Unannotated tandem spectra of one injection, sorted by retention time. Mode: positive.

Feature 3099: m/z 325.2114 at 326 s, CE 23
idx|m/z|I %
1|86.070|2
2|88.978|3
3|202.078|12
4|203.080|3
5|256.906|3
6|285.787|2
7|325.211|100

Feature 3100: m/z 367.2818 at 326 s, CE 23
idx|m/z|I %
1|56.053|3
2|89.903|3
3|110.015|3
4|149.926|4
5|202.078|18
6|215.029|4
7|248.864|3
8|323.143|4
9|330.697|3
10|367.282|100

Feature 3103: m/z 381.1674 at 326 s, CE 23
idx|m/z|I %
1|107.947|2
2|202.077|12
3|248.286|2
4|261.294|2
5|381.167|100

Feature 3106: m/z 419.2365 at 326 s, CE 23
idx|m/z|I %
1|52.911|20
2|202.078|100
3|203.082|25
4|363.172|56

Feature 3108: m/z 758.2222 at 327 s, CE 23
idx|m/z|I %
1|184.074|17
2|221.085|12
3|239.094|14
4|281.051|27
5|299.062|100
6|355.070|37
7|359.029|27
8|415.036|34
9|429.089|61
10|503.107|65

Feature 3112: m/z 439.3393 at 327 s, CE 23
idx|m/z|I %
1|51.040|2
2|65.094|2
3|139.965|2
4|152.866|2
5|202.068|2
6|202.077|11
7|239.104|2
8|276.986|2
9|371.162|2
10|439.340|100

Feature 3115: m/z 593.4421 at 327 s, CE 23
idx|m/z|I %
1|133.086|100
2|155.100|11
3|177.112|61
4|184.073|44
5|199.126|27
6|202.078|32
7|221.139|38
8|341.342|15
9|397.883|11
10|577.133|25

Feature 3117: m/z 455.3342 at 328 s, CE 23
idx|m/z|I %
1|63.040|1
2|74.984|1
3|90.977|3
4|202.078|7
5|245.200|1
6|267.246|1
7|318.082|1
8|325.212|3
9|387.182|5
10|455.334|100

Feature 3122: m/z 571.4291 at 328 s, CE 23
idx|m/z|I %
1|133.086|100
2|177.112|56
3|199.126|32
4|202.078|42
5|221.139|36
6|243.152|14
7|265.165|18
8|372.233|18
9|453.540|14
10|562.916|14

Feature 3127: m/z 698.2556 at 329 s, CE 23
idx|m/z|I %
1|149.059|25
2|184.074|50
3|202.078|100
4|221.085|71
5|239.095|65
6|270.823|24
7|295.104|82
8|299.061|40
9|369.122|91
10|647.850|26

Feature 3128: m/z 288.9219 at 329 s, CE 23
idx|m/z|I %
1|90.977|54
2|99.008|27
3|116.039|25
4|187.986|22
5|202.078|95
6|203.084|24
7|220.935|100
8|256.263|58
9|257.266|26
10|281.851|25

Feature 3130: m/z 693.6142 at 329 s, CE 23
idx|m/z|I %
1|90.038|2
2|117.937|2
3|137.936|2
4|154.891|3
5|165.855|2
6|184.074|14
7|202.077|9
8|203.081|3
9|423.422|3
10|693.613|100

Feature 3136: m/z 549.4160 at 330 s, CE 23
idx|m/z|I %
1|133.086|100
2|177.113|41
3|199.037|22
4|199.126|33
5|202.078|60
6|221.138|43
7|265.237|22
8|302.726|23
9|322.346|22
10|453.297|22

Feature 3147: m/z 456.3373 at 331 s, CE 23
idx|m/z|I %
1|56.968|6
2|130.129|5
3|202.078|16
4|318.182|4
5|319.340|5
6|375.055|4
7|392.009|4
8|405.267|4
9|456.338|100

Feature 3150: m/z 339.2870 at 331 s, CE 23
idx|m/z|I %
1|85.053|1
2|202.078|3
3|322.319|1
4|339.287|100

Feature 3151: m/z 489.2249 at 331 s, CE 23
idx|m/z|I %
1|198.762|2
2|202.077|14
3|237.178|2
4|371.831|2
5|400.986|3
6|418.996|5
7|433.249|5
8|489.225|100

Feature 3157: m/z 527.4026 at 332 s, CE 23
idx|m/z|I %
1|129.068|35
2|133.086|74
3|177.113|39
4|199.126|38
5|202.078|100
6|221.140|31
7|376.937|30

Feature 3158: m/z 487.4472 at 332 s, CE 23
idx|m/z|I %
1|51.894|25
2|53.908|20
3|63.092|22
4|202.077|100
5|212.031|20
6|253.769|21
7|398.042|21

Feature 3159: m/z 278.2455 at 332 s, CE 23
idx|m/z|I %
1|66.949|10
2|149.024|11
3|197.798|9
4|202.078|59
5|278.245|100

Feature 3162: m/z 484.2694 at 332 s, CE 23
idx|m/z|I %
1|73.086|15
2|75.037|15
3|133.086|20
4|202.078|64
5|202.121|16
6|229.216|16
7|428.287|23
8|467.361|20
9|472.561|15
10|484.275|100

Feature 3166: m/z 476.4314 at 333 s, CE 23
idx|m/z|I %
1|83.963|18
2|168.865|16
3|174.137|17
4|189.814|18
5|194.062|19
6|202.078|100
7|203.083|26
8|248.237|19
9|350.968|17
10|453.129|21

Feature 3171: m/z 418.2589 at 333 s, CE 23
idx|m/z|I %
1|89.864|22
2|90.001|23
3|118.860|20
4|144.976|19
5|155.088|21
6|202.078|100
7|274.225|55
8|311.222|24
9|320.053|20

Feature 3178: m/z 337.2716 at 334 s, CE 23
idx|m/z|I %
1|52.015|7
2|59.065|7
3|74.896|6
4|84.996|6
5|202.077|38
6|337.272|100

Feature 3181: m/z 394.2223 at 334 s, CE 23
idx|m/z|I %
1|82.866|18
2|149.860|21
3|202.078|100
4|214.261|21

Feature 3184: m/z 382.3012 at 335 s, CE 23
idx|m/z|I %
1|76.108|3
2|120.999|3
3|202.078|18
4|282.261|3
5|291.057|3
6|382.302|100

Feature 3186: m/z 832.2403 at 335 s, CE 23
idx|m/z|I %
1|104.116|7
2|184.073|41
3|202.078|38
4|239.095|22
5|281.052|12
6|299.063|38
7|355.070|100
8|359.029|14
9|415.038|20
10|429.090|14

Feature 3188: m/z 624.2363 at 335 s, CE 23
idx|m/z|I %
1|85.954|21
2|162.023|23
3|184.073|40
4|202.078|100
5|239.096|37
6|283.781|23
7|295.103|46
8|405.244|28

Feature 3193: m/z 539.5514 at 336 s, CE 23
idx|m/z|I %
1|63.083|14
2|163.875|17
3|174.036|15
4|202.078|100
5|311.929|18

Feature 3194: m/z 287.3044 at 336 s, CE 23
idx|m/z|I %
1|126.036|3
2|202.078|15
3|287.304|100

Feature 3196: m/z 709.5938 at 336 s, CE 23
idx|m/z|I %
1|116.111|11
2|152.846|10
3|184.073|100
4|202.078|52
5|223.160|10
6|425.880|10
7|587.117|10
8|641.404|88

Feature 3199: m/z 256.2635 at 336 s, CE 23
idx|m/z|I %
1|256.263|100

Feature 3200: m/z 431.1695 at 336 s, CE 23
idx|m/z|I %
1|90.977|100
2|139.010|6
3|154.845|6
4|202.077|33
5|217.792|6
6|301.211|72
7|359.028|9
8|361.026|18
9|431.168|64

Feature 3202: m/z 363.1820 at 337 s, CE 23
idx|m/z|I %
1|74.031|11
2|86.060|22
3|88.978|13
4|177.894|13
5|202.078|46
6|233.055|18
7|251.125|23
8|363.183|100

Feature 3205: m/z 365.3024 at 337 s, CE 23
idx|m/z|I %
1|56.085|1
2|86.060|1
3|100.134|1
4|202.078|3
5|332.739|1
6|365.303|100

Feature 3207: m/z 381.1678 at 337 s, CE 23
idx|m/z|I %
1|202.078|22
2|381.168|100

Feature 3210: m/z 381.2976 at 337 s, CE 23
idx|m/z|I %
1|381.168|2
2|381.297|100

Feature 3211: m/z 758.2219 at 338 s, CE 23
idx|m/z|I %
1|184.073|38
2|202.077|17
3|239.095|18
4|281.051|39
5|299.062|100
6|355.070|44
7|359.029|40
8|415.037|44
9|429.089|66
10|503.108|55

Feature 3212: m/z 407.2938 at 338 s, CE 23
idx|m/z|I %
1|63.050|1
2|98.916|1
3|202.078|2
4|321.362|1
5|407.294|100

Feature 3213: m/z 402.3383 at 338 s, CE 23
idx|m/z|I %
1|72.948|14
2|88.927|14
3|107.102|16
4|110.142|14
5|202.078|100
6|267.267|16
7|270.788|13
8|273.176|17

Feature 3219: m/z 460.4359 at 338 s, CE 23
idx|m/z|I %
1|105.080|20
2|114.912|18
3|126.954|22
4|164.804|18
5|202.078|100
6|203.082|18
7|212.179|17
8|249.781|17
9|353.058|19

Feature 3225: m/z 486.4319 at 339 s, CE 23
idx|m/z|I %
1|56.005|62
2|58.047|74
3|88.978|93
4|243.207|69
5|386.371|73
6|429.278|100

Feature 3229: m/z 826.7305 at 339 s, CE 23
idx|m/z|I %
1|102.128|100
2|103.131|2
3|184.074|4

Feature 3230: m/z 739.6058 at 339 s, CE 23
idx|m/z|I %
1|81.070|2
2|85.104|2
3|157.067|2
4|184.073|21
5|341.305|15
6|440.341|5
7|441.338|100
8|607.565|17
9|669.436|2
10|707.600|57

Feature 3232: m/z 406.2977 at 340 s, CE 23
idx|m/z|I %
1|105.082|1
2|111.048|2
3|186.200|1
4|406.297|100

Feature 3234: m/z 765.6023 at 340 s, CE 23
idx|m/z|I %
1|88.066|18
2|133.071|20
3|160.196|18
4|184.073|100
5|321.033|17
6|502.424|19

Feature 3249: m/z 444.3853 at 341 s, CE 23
idx|m/z|I %
1|50.919|25
2|69.908|24
3|267.269|53
4|324.230|52
5|341.235|27
6|342.240|65
7|359.029|36
8|391.032|25
9|398.267|100

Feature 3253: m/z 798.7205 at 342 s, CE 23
idx|m/z|I %
1|102.128|82
2|137.817|26
3|160.897|25
4|184.074|100
5|339.227|26
6|429.276|29
7|566.697|28

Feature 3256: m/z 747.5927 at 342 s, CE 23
idx|m/z|I %
1|184.073|83
2|429.506|7
3|432.356|6
4|696.991|6
5|701.501|10
6|729.528|6
7|747.595|100

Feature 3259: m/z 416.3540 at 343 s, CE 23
idx|m/z|I %
1|62.052|100
2|90.953|92

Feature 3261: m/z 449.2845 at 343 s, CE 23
idx|m/z|I %
1|58.940|91
2|69.073|100
3|215.076|91
4|288.252|95
5|424.788|89

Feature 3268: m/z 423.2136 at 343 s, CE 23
idx|m/z|I %
1|83.975|3
2|103.984|2
3|133.085|2
4|190.882|2
5|234.839|3
6|278.793|2
7|423.214|100

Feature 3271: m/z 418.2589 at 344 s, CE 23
idx|m/z|I %
1|60.910|79
2|82.027|96
3|183.067|94
4|186.856|81
5|275.104|91
6|386.200|100

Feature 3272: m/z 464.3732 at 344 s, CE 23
idx|m/z|I %
1|86.089|70
2|94.028|69
3|122.020|82
4|181.879|69
5|328.231|100
6|386.878|73

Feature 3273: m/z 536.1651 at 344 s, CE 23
idx|m/z|I %
1|80.034|16
2|181.092|20
3|191.805|18
4|234.206|14
5|281.053|29
6|299.062|100
7|301.752|18
8|361.436|18
9|415.037|56
10|503.106|40

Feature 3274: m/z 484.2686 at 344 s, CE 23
idx|m/z|I %
1|74.046|11
2|189.086|10
3|194.834|11
4|248.937|10
5|389.898|12
6|393.064|11
7|399.177|16
8|428.287|14
9|467.358|18
10|484.275|100

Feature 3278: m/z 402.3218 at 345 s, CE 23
idx|m/z|I %
1|51.973|47
2|77.982|53
3|123.924|66
4|224.762|54
5|321.163|50
6|384.335|100

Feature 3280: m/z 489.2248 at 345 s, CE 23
idx|m/z|I %
1|58.027|3
2|93.082|2
3|117.141|2
4|279.135|2
5|293.253|2
6|377.188|5
7|386.320|3
8|401.985|3
9|433.251|5
10|489.225|100

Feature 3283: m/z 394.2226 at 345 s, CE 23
idx|m/z|I %
1|129.030|74
2|209.117|100
3|212.996|71
4|304.715|95

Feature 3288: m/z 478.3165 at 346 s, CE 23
idx|m/z|I %
1|198.180|87
2|215.946|85
3|283.845|100
4|343.839|84

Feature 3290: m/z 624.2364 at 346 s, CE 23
idx|m/z|I %
1|77.995|22
2|85.091|22
3|155.076|22
4|184.074|100
5|198.865|24
6|221.084|34
7|239.092|25
8|244.954|23
9|278.316|25
10|295.103|49

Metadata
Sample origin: Homo sapiens
MS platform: Thermo Orbitrap Exploris 240
Time: 48 hours post infection
Material: cultured fibroblast cells
Strain: HFF-hTERT fibroblasts
Treatment: HCMV infection (TB40/E-GFP)
This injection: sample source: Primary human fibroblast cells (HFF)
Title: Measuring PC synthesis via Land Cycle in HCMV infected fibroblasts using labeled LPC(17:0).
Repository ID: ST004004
